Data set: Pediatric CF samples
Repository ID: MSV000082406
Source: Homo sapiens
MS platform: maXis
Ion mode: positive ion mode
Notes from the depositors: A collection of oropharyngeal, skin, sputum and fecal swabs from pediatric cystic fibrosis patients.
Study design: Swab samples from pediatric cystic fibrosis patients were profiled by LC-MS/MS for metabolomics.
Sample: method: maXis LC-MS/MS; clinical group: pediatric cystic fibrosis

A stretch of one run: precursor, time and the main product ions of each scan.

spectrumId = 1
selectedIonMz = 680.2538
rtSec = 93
# M/Z	height
243.0985	2
337.1039	55
338.1046	19
365.1335	100
366.1388	16
367.1435	6

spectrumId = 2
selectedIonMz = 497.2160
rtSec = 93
# M/Z	height
183.0916	5
186.9933	7
191.0144	7
238.0038	6
250.0472	4
260.2438	5
285.0658	4
296.1255	5
326.9771	6
337.1034	100
338.1022	17
338.8436	6
341.0747	6
347.9391	6
365.1351	10

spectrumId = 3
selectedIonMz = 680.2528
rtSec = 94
# M/Z	height
337.1046	62
338.1074	6
339.1122	4
365.1339	100
366.1390	22
367.1399	4

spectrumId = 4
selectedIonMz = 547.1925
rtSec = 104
# M/Z	height
105.0290	3
197.0112	3
215.0228	2
223.2065	2
233.0734	13
258.9536	3
266.0910	2
319.8442	2
337.1022	100
338.1073	18
339.1092	6
350.8475	3
356.9922	2
365.1318	2
391.0841	3
421.0775	2
488.7153	2
545.3656	3

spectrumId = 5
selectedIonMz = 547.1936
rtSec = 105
# M/Z	height
233.0787	12
337.1021	100
338.1066	19
339.1097	2
371.0699	2

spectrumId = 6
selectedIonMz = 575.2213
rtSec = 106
# M/Z	height
149.0502	5
205.0164	4
233.0852	5
235.0430	5
239.0777	4
259.0875	5
261.1063	22
262.1061	7
262.8876	7
310.9954	5
334.2574	6
337.1051	66
338.1122	13
339.1125	5
365.1352	100
366.1396	19
397.1150	5
407.0589	4
425.8379	7
448.1134	4
451.0761	6
573.4907	5

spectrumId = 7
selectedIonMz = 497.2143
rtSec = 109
# M/Z	height
149.0540	13
183.0989	12
186.9994	6
197.0134	6
217.0408	7
224.0178	6
231.0708	7
296.8759	9
337.1062	100
337.2448	6
338.1014	21
338.1621	6
338.9644	5
339.1079	9
363.0397	8
378.8169	6
380.9855	5
386.1266	9
389.0143	7
415.2998	6
425.9778	6
440.3285	5

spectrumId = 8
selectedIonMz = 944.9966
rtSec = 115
# M/Z	height
226.9449	38
337.1078	100
338.1116	80
365.1355	51
397.9519	35
739.7629	34
742.9666	40
768.4735	46
783.8973	39
814.0382	47

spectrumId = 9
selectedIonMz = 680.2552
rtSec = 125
# M/Z	height
243.0992	3
337.1033	66
338.1063	14
365.1346	100
366.1381	31
367.1449	3

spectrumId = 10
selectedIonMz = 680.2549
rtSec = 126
# M/Z	height
337.1024	56
338.1036	14
365.1337	100
366.1374	21
367.1425	2

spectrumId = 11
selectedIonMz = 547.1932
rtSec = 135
# M/Z	height
125.0995	4
233.0787	15
249.0391	3
261.1026	3
285.0680	4
311.9469	3
315.9900	2
337.1021	100
338.1035	30
339.1095	8
382.8298	3
389.0581	3
390.9685	4
392.0194	3
399.0658	3
407.0686	3
444.9257	3
485.1436	3
529.0311	3

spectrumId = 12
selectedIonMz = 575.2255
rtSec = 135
# M/Z	height
105.0296	6
139.0687	5
183.1049	6
259.0940	5
261.1101	35
262.1122	4
263.1089	9
297.0353	5
308.9391	5
336.9627	6
337.1013	89
338.1133	20
364.9904	11
365.0944	13
365.1321	100
365.1948	5
366.1302	24
367.1357	10
393.0383	8
435.0762	11
441.0135	8
454.9253	5
465.0113	4
475.1570	8
537.7791	4

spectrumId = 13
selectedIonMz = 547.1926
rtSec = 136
# M/Z	height
192.8858	3
233.0768	15
314.8813	3
337.0204	2
337.1019	100
337.9128	2
338.1079	16
339.1079	3
382.8191	2
389.0479	4
390.0549	2
404.9823	3
449.3128	2
467.8795	2

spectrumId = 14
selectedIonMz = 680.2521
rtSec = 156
# M/Z	height
337.1014	54
338.1114	9
365.1345	100
366.1376	25

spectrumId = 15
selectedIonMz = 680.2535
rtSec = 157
# M/Z	height
337.1022	50
338.1075	7
365.1339	100
366.1380	20
367.1416	4

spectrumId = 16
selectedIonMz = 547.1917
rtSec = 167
# M/Z	height
225.0354	2
233.0745	14
330.3419	3
337.1017	100
337.1854	2
338.1078	32
339.1031	4
355.1157	3
356.1084	3
365.1271	3
424.0362	3
465.9638	2

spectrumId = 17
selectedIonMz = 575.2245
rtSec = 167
# M/Z	height
138.0556	5
211.1459	6
233.0835	12
254.9647	6
260.0948	7
261.1068	42
272.0574	8
299.0221	6
320.8373	4
334.9722	6
335.0322	7
336.0876	5
337.1016	59
338.1024	18
339.1238	9
343.2688	5
347.2079	6
348.2596	4
365.1362	100
366.1310	13
369.0669	7
375.1142	6
394.9571	4
397.3636	6
414.0418	6
433.1234	5
436.8899	5
440.1453	5
451.0315	4
462.8826	5
509.9810	4
514.0483	5
518.0491	5
522.8969	6
529.2023	5
572.1816	6

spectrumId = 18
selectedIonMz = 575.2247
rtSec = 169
# M/Z	height
105.0284	4
149.0554	6
229.0337	4
235.1532	4
238.1561	4
239.0504	4
259.0911	5
261.1070	48
262.1121	6
263.0836	4
299.0469	4
312.9849	5
315.0930	4
316.1385	4
330.9848	4
337.1051	58
337.1945	5
338.1029	4
339.1046	7
346.9975	4
363.9540	3
364.9896	4
365.1348	100
365.2330	5
366.1330	19
373.0684	9
384.9825	4
386.9374	4
418.0822	5
418.1656	6
434.2944	5
453.1244	4
458.0430	5
467.9209	4
513.1182	5
531.4284	4

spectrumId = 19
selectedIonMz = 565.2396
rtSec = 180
# M/Z	height
89.0517	2
164.9907	2
166.0872	2
171.0448	2
185.0774	3
223.1347	2
225.1016	2
251.1229	100
252.1264	17
253.1037	2
280.0707	3
290.9459	2
298.0370	3
307.0410	3
337.1033	24
338.1045	6
351.0871	3
365.1335	13
366.1345	3
369.0984	2
378.4498	2
419.7153	2
433.0317	2
434.1469	2
501.1419	2

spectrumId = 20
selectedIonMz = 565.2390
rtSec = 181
# M/Z	height
164.0774	3
171.0769	3
189.0081	2
203.0211	2
219.0130	2
232.0949	2
246.7701	3
251.1223	100
252.1243	13
255.0403	2
255.1167	3
257.0448	2
261.0648	3
268.0097	2
283.1305	2
324.1007	2
337.1020	16
338.1013	3
352.0477	3
365.1284	8
367.1410	4
380.1008	2
380.1277	2
405.1166	2
436.9468	2
445.1036	3
501.2050	2

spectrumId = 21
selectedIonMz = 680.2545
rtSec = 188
# M/Z	height
337.1031	45
338.1048	8
365.1351	100
366.1384	19
367.1358	3

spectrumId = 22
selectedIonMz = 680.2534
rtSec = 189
# M/Z	height
337.1024	41
338.1083	7
365.1337	100
366.1382	20
367.1418	3

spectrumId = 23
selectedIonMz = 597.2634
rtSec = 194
# M/Z	height
149.0518	9
197.0507	6
223.0794	8
241.1408	7
245.0373	6
249.1134	16
251.1347	6
265.1396	33
266.1354	7
267.1133	8
269.0625	6
269.1588	8
280.1627	6
281.1326	67
282.1409	13
283.1501	100
284.1529	14
312.8215	6
327.1133	6
334.2042	6
337.1034	67
337.1626	9
338.1026	18
339.1118	6
341.1488	6
365.1256	10
381.1245	6
395.0638	7
403.1992	6
407.4636	7
409.1612	6
410.8125	6
441.0859	7
441.1739	8
453.1011	6
563.2703	6

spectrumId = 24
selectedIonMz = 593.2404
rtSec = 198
# M/Z	height
123.0396	8
139.0364	10
151.0310	8
168.0807	9
181.0850	8
209.0271	8
223.0970	8
224.0600	10
241.0684	8
251.1181	10
256.1595	8
258.9169	9
259.1316	10
277.0982	13
279.1176	10
281.1324	53
282.1195	9
283.1491	17
285.1252	34
292.1290	8
303.1308	8
337.1004	76
338.0904	9
349.1088	19
351.1013	8
353.1892	10
360.1560	10
361.1139	10
365.1345	37
366.1327	9
424.0738	13
447.1854	20
469.0406	10
493.0395	8
516.7828	10
593.2452	100

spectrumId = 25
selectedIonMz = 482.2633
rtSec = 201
# M/Z	height
119.0460	14
161.0536	10
201.0362	10
205.0802	10
207.1444	15
216.0584	11
217.0402	11
227.0752	11
233.0818	13
238.0741	11
239.1152	13
249.9756	10
262.1002	13
265.1360	10
267.1515	30
268.1570	20
277.0473	11
279.0963	10
299.0870	10
319.8415	14
325.1816	13
330.0873	12
336.9491	10
337.1429	10
338.1096	11
341.0379	11
347.0915	10
349.0570	12
351.1487	12
357.2243	10
362.0797	16
407.1562	12
435.2133	12
448.0985	12
461.0831	10
482.2650	100

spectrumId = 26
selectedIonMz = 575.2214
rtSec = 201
# M/Z	height
107.0512	4
149.0598	3
163.0727	11
192.0378	5
197.0088	3
204.0520	4
209.1536	3
211.0858	3
227.1173	3
227.1640	4
233.0736	5
233.1287	4
243.0687	3
250.1118	6
253.0720	3
261.1040	29
262.1101	9
263.0839	5
285.1211	3
311.1176	3
337.1009	83
338.1053	21
355.0698	3
365.0432	4
365.1326	100
366.1352	10
369.1266	5
387.1037	3
403.1837	4
407.0513	5
413.0442	5
416.9512	4
465.1940	4
546.1768	3
558.1523	3
559.0569	4

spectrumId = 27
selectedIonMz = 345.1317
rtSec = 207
# M/Z	height
105.0294	41
141.0651	5
153.0669	5
155.0815	13
163.0715	18
165.0653	9
168.0528	5
179.0805	8
181.0624	11
182.0693	8
183.0778	19
193.0621	6
194.0671	6
197.0926	7
198.0616	4
202.0744	14
207.0786	15
211.0718	100
212.0742	6
217.0959	6
219.0757	4
221.0922	5
223.0701	4
225.0890	17
227.0800	6
231.0774	9
234.0646	4
235.1093	4
237.0917	5
245.0941	27
246.1014	7
248.0851	5
249.0912	7
255.0808	8
263.1022	6
273.0941	10

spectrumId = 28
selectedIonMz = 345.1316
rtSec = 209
# M/Z	height
105.0293	36
152.0579	6
153.0677	5
155.0863	11
163.0741	8
165.0678	9
166.0712	5
168.0542	6
178.0746	5
179.0805	7
182.0702	5
183.0764	16
193.0605	4
195.0747	5
197.0955	7
198.0969	6
202.0772	11
207.0761	19
211.0730	100
212.0759	8
215.0819	7
217.0975	6
219.0763	4
225.0888	32
226.0936	9
227.0860	5
231.0765	8
235.0742	8
237.0855	5
245.0946	19
247.0742	6
248.0819	4
249.0855	6
250.0889	5
255.0767	6
263.1008	14

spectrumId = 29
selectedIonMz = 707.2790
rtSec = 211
# M/Z	height
163.0725	3
181.0437	5
211.0723	15
212.0770	4
225.0885	9
243.0919	2
273.0883	4
281.1107	3
291.1002	13
309.1100	34
310.1168	7
327.0876	3
327.1198	7
328.1228	3
337.1088	2
345.1377	6
346.1312	4
358.1154	2
363.1165	3
364.1022	5
365.1353	100
366.1374	23
367.1131	62
367.2014	3
536.1693	11
536.6697	9
537.1696	5

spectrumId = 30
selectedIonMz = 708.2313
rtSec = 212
# M/Z	height
211.0752	5
291.1011	3
309.1096	16
310.1145	5
327.1216	9
345.1311	18
346.1339	3
365.1342	33
366.1376	5
367.1134	100
368.1170	11
385.1253	7
536.1685	28
536.6707	21
537.1732	9
537.6790	2
538.1639	2

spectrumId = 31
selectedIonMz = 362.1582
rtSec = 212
# M/Z	height
105.0290	19
155.0808	4
163.0717	10
165.0702	3
166.0762	3
179.0848	3
181.0483	7
182.0690	5
183.0534	2
183.0781	12
197.0573	4
197.0962	5
199.0692	4
203.0786	5
207.0777	5
211.0729	100
212.0755	18
217.1008	4
221.0936	3
223.0756	5
225.0878	40
226.0914	6
227.0781	3
231.0804	4
235.0744	5
237.0865	4
245.0923	21
246.0945	4
248.0808	5
249.0845	6
253.0805	5
255.0789	5
263.1024	22
273.0906	9
291.0948	5
311.0677	3

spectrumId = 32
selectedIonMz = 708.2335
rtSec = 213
# M/Z	height
181.0506	4
211.0742	3
309.1117	6
310.1081	3
327.1164	6
345.1336	9
365.1345	100
366.1405	19
367.1149	56
368.1098	6
465.2457	3
536.1702	4
536.6898	5
558.1488	2

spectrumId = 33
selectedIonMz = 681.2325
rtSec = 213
# M/Z	height
181.0464	3
337.1029	63
338.1041	19
365.1341	100
366.1375	19
367.1433	3

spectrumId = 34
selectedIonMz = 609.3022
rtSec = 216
# M/Z	height
267.1544	100
268.1582	10
269.1586	2
295.1546	2
365.1337	18
366.1363	3
606.2186	2

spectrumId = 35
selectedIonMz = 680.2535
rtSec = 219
# M/Z	height
181.0471	4
337.1032	51
338.1050	5
365.1338	100
366.1356	21
367.1392	3

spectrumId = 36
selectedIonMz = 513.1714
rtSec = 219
# M/Z	height
116.0009	5
131.0418	5
151.0338	6
152.0557	7
153.0560	6
155.0677	9
173.1244	5
174.0513	6
181.0458	38
182.0280	5
185.0918	5
203.1036	5
211.0980	5
247.1057	6
251.0793	6
251.1160	5
252.1191	6
265.0727	8
267.0858	7
267.1530	100
268.1611	6
269.1739	6
296.1028	4
305.0889	4
309.0537	5
311.1473	5
313.1557	5
319.1473	6
322.0584	5
337.1040	5
338.1027	4
353.1002	5
395.1451	7
409.3182	5
511.2455	5
513.1727	87

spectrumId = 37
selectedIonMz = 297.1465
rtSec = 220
# M/Z	height
95.0455	11
103.0509	32
105.0294	23
105.0659	27
106.0693	9
107.0450	100
115.0479	12
116.0574	8
117.0625	8
123.0379	8
128.0573	20
129.0685	15
131.0451	51
132.0536	32
133.0600	56
141.0662	14
142.0732	6
143.0795	10
147.0786	7
152.0644	7
153.0651	8
155.0795	16
157.0639	9
159.0706	6
171.0779	16
181.0606	6
194.0670	8
199.0703	42
200.0761	10
209.0930	9
211.0718	42
212.0780	8
213.0936	6
220.0832	6
237.0869	20
253.1202	7

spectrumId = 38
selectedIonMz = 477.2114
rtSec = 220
# M/Z	height
103.0502	4
107.0443	14
117.0663	5
123.0376	4
127.0372	5
131.0470	18
132.0520	9
133.0602	30
149.0582	6
149.0977	5
151.0350	5
157.0634	4
159.0776	4
167.0701	4
171.0754	5
177.0866	9
181.0508	7
199.0738	21
211.0719	48
212.0805	5
223.0685	5
225.0904	27
233.0824	4
237.0904	33
238.0880	14
249.0786	4
249.1210	4
253.1205	22
255.1001	4
267.1518	18
279.1351	100
280.1407	19
297.1469	27
298.1508	5
322.1519	4
370.1609	4

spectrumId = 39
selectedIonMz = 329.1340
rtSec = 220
# M/Z	height
95.0438	6
105.0291	100
138.0189	6
141.0637	10
149.0350	6
149.0574	81
163.0213	8
165.0650	15
167.0330	6
167.0715	5
168.0476	10
171.0746	6
179.0799	7
181.0615	6
182.0696	7
183.0794	19
195.0854	6
202.0683	8
205.0616	8
207.0753	23
211.0739	61
219.0780	16
220.0942	6
221.0910	12
225.0871	11
231.0786	15
235.0757	7
235.1058	6
236.0733	6
237.0927	16
249.0910	14
251.1008	8
253.0873	15
253.1207	11
259.1058	10
277.1148	8

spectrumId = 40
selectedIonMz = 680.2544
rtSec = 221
# M/Z	height
243.0972	2
337.1029	39
338.1059	8
339.1090	2
365.1341	100
366.1364	21
367.1367	2
